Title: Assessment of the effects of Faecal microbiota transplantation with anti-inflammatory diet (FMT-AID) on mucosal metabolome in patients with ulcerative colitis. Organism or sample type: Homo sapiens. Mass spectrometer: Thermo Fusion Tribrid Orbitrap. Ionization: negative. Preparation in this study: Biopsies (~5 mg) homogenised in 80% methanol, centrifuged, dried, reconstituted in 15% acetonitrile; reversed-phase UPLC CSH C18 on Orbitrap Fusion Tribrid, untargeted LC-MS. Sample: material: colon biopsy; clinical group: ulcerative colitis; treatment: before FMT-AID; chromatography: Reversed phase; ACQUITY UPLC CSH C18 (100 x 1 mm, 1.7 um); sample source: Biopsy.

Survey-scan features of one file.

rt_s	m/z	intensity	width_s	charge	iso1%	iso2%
211	326.9039	3.1e4	68	-	-	-
211	226.9182	2.9e4	97	-	-	-
211	218.8172	2.8e4	37	-	-	-
211	325.8626	2.6e4	85	-	-	-
211	185.8454	2.4e4	35	-	-	-
211	288.8576	2.3e4	49	-	-	-
211	190.8884	2.3e4	131	-	-	-
211	209.8338	2.0e4	25	-	-	-
211	178.8719	1.9e4	49	-	-	-
211	240.8714	1.7e4	85	-	-	-
211	157.8628	1.5e4	40	-	-	-
211	221.8518	1.4e4	14	-	-	-
211	170.8708	1.4e4	38	-	-	-
211	378.9191	1.3e4	40	-	-	-
211	343.8679	1.2e4	23	-	-	-
211	223.8490	1.2e4	16	-	-	-
211	92.9279	1.2e4	30	-	-	-
213	225.8974	1.8e5	91	-	-	-
213	242.9438	8.5e4	92	-	-	-
213	303.9140	8.4e4	87	-	-	-
213	155.8741	7.7e4	42	-	-	-
213	265.8512	5.6e4	49	-	-	-
213	275.8800	5.6e4	89	-	-	-
213	258.9163	5.3e4	89	-	-	-
213	176.8748	5.3e4	54	-	-	-
213	307.8564	3.6e4	87	-	-	-
213	233.9470	3.6e4	91	-	-	-
213	267.8483	3.6e4	52	-	-	-
213	316.9484	3.0e4	61	-	-	-
213	315.8337	2.5e4	85	-	-	-
213	299.9195	2.4e4	89	-	-	-
213	347.0267	2.3e4	56	-	-	-
213	134.8661	2.0e4	91	-	-	-
213	356.8312	1.9e4	84	-	-	-
213	187.8888	1.4e4	78	-	-	-
213	174.0020	1.3e4	51	-	-	-
213	421.8842	1.3e4	51	-	-	-
213	157.0869	1.1e4	9	-	-	-
215	215.8686	9.7e4	37	-	-	-
215	179.9362	3.7e4	89	-	-	-
215	422.0883	3.5e4	63	-	-	-
215	178.8804	3.3e4	37	-	-	-
215	242.8519	2.6e4	40	-	-	-
215	206.9728	2.5e4	122	-	-	-
215	420.8418	2.3e4	78	-	-	-
215	187.9038	1.8e4	54	-	-	-
215	289.8859	1.6e4	80	-	-	-
215	136.8631	1.5e4	38	-	-	-
215	540.0548	1.2e4	12	-	-	-
215	209.9354	1.1e4	35	-	-	-
217	186.9037	1.6e5	56	-	-	-
217	248.9607	6.7e4	71	-	-	-
217	186.9295	5.6e4	97	-	-	-
217	280.8258	5.2e4	44	-	-	-
217	123.9464	3.9e4	106	-	-	-
217	238.8750	3.6e4	42	-	-	-
217	257.9139	2.6e4	87	-	-	-
217	231.8715	2.2e4	87	-	-	-
217	199.8812	2.0e4	44	-	-	-
217	142.9532	1.7e4	30	-	-	-
217	301.8350	1.6e4	28	-	-	-
217	264.8727	1.4e4	63	-	-	-
217	206.9678	1.3e4	61	-	-	-
217	127.8701	1.3e4	21	-	-	-
217	148.8794	1.2e4	18	-	-	-
217	232.9148	1.2e4	40	-	-	-
217	282.8228	1.1e4	11	-	-	-
218	102.9568	9.7e4	135	-	-	-
218	127.0149	5.5e4	371	-	-	-
218	352.8541	5.5e4	89	-	-	-
218	184.9160	4.2e4	112	-	-	-
218	220.8144	2.8e4	37	-	-	-
218	260.9166	2.5e4	89	-	-	-
218	143.9352	2.0e4	96	-	-	-
218	130.9836	1.5e4	89	-	-	-
218	439.8892	1.4e4	44	-	-	-
218	628.0575	1.3e4	37	-	-	-
218	167.8366	1.1e4	18	-	-	-
220	237.0916	1.0e5	10	-	-	-
220	360.9714	7.0e4	106	-	-	-
220	283.9031	3.2e4	94	-	-	-
220	158.8931	1.8e4	104	-	-	-
220	236.8864	1.8e4	82	-	-	-
220	248.9039	1.7e4	54	-	-	-
220	365.8838	1.6e4	84	-	-	-
222	544.2384	6.1e4	21	1	22	-
222	180.9731	6.0e4	99	-	-	-
222	411.0128	2.7e4	10	-	-	-
222	555.1084	2.5e4	25	-	-	-
222	246.8867	2.2e4	106	-	-	-
222	130.9364	1.6e4	89	-	-	-
222	232.9321	1.6e4	94	-	-	-
222	148.9389	1.5e4	89	-	-	-
222	137.8990	1.5e4	54	-	-	-
222	180.8786	1.3e4	31	-	-	-
222	232.9352	1.1e4	38	-	-	-
224	302.0664	2.2e5	10	1	9	26
224	329.0857	1.7e5	10	1	9	-
224	134.0471	1.3e5	16	-	-	-
224	266.0899	3.0e4	10	-	-	-
224	194.9244	2.8e4	92	-	-	-
224	364.0562	2.2e4	24	-	-	-
224	325.0728	2.0e4	7	-	-	-
224	177.9031	1.8e4	87	-	-	-
224	188.9331	1.8e4	89	-	-	-
224	159.9793	1.6e4	54	-	-	-
224	356.1217	1.5e4	7	-	-	-
224	309.1024	1.2e4	16	-	-	-
224	428.9590	1.1e4	28	-	-	-
225	157.0118	7.9e4	110	-	-	-
225	378.0985	3.7e4	10	-	-	-
225	402.0116	2.9e4	137	-	-	-
225	146.9612	2.7e4	94	-	-	-
225	105.9604	2.4e4	63	-	-	-
225	390.9820	1.2e4	71	-	-	-
227	384.0334	1.1e5	37	-	-	-
227	404.9992	5.5e4	26	-	-	-
227	430.0389	4.0e4	44	-	-	-
227	347.0505	3.6e4	37	-	-	-
227	452.0209	2.3e4	38	-	-	-
227	506.9741	2.0e4	45	-	-	-
227	166.9243	1.7e4	92	-	-	-
227	160.9760	1.6e4	91	-	-	-
227	171.1026	1.2e4	21	-	-	-
227	257.0071	1.1e4	52	-	-	-
227	178.9490	1.1e4	33	-	-	-
227	170.0458	1.1e4	25	-	-	-
229	158.9785	1.3e5	97	-	-	-
229	466.9899	4.1e4	30	-	-	-
229	304.0346	3.4e4	19	-	-	-
229	513.9452	3.2e4	30	1	43	-
229	460.0191	2.4e4	40	-	-	-
229	363.0486	2.3e4	24	-	-	-
229	157.8724	2.2e4	14	-	-	-
229	236.9267	2.2e4	92	-	-	-
229	609.0765	1.7e4	16	-	-	-
229	444.9732	1.4e4	19	-	-	-
229	332.0994	1.2e4	33	-	-	-
231	446.9660	1.1e5	26	1	13	-
231	445.9577	9.7e4	23	-	-	-
231	437.0100	9.4e4	24	1	13	-
231	445.0081	8.9e4	31	-	-	-
231	157.9009	7.4e4	59	-	-	-
231	445.0176	5.4e4	26	-	-	-
231	237.0883	4.8e4	16	-	-	-
231	160.0615	2.3e4	10	-	-	-
231	466.9996	2.1e4	28	-	-	-
231	384.9965	2.0e4	25	-	-	-
231	426.9812	2.0e4	31	-	-	-
231	420.0102	1.7e4	33	-	-	-
231	710.0997	1.7e4	16	-	-	-
231	690.0929	1.6e4	9	-	-	-
231	717.0709	1.6e4	10	-	-	-
231	617.1092	1.5e4	19	-	-	-
231	137.0355	1.1e4	12	-	-	-
232	349.0448	1.1e5	23	1	10	-
232	415.0281	8.7e4	23	-	-	-
232	414.0441	7.9e4	31	-	-	-
232	410.0328	4.3e4	19	-	-	-
232	430.9931	4.2e4	23	-	-	-
232	695.0888	4.0e4	14	-	-	-
232	491.9633	3.2e4	32	-	-	-
232	432.0180	2.7e4	26	-	-	-
232	599.0987	2.5e4	28	-	-	-
232	504.9976	2.0e4	21	-	-	-
232	541.9459	1.9e4	30	-	-	-
232	187.1088	1.8e4	14	-	-	-
232	440.0221	1.6e4	7	-	-	-
232	482.0316	1.5e4	23	-	-	-
232	524.9399	1.5e4	82	-	-	-
232	86.7598	1.4e4	17	-	-	-
232	444.0240	1.4e4	23	-	-	-
232	211.9181	1.3e4	9	-	-	-
232	457.2064	1.3e4	9	-	-	-
232	425.9978	1.2e4	10	-	-	-
234	305.0185	9.9e4	30	-	-	-
234	489.2325	3.4e4	14	-	-	-
234	320.0514	1.9e4	19	-	-	-
234	694.1046	1.2e4	14	-	-	-
237	325.0329	1.7e5	12	-	-	-
237	403.0494	1.6e5	14	-	-	-
237	451.1218	1.5e5	12	1	17	-
237	182.0460	8.6e4	9	-	-	-
237	352.0519	8.0e4	12	-	-	-
237	387.0239	7.2e4	12	-	-	-
237	637.1044	6.6e4	12	-	-	-
237	468.1119	6.4e4	7	-	-	-
237	479.9845	5.7e4	12	-	-	-
237	327.0300	4.8e4	12	-	-	-
237	461.9793	4.7e4	14	-	-	-
237	441.0930	4.5e4	7	-	-	-
237	401.9682	4.4e4	12	-	-	-
237	387.0333	4.3e4	12	-	-	-
237	293.0705	2.6e4	9	-	-	-
237	349.0560	2.4e4	7	-	-	-
237	265.7834	2.2e4	7	-	-	-
237	652.1156	1.8e4	9	-	-	-
237	256.9555	1.5e4	113	-	-	-
237	403.9654	1.3e4	7	-	-	-
239	596.1726	2.1e5	5	-	-	-
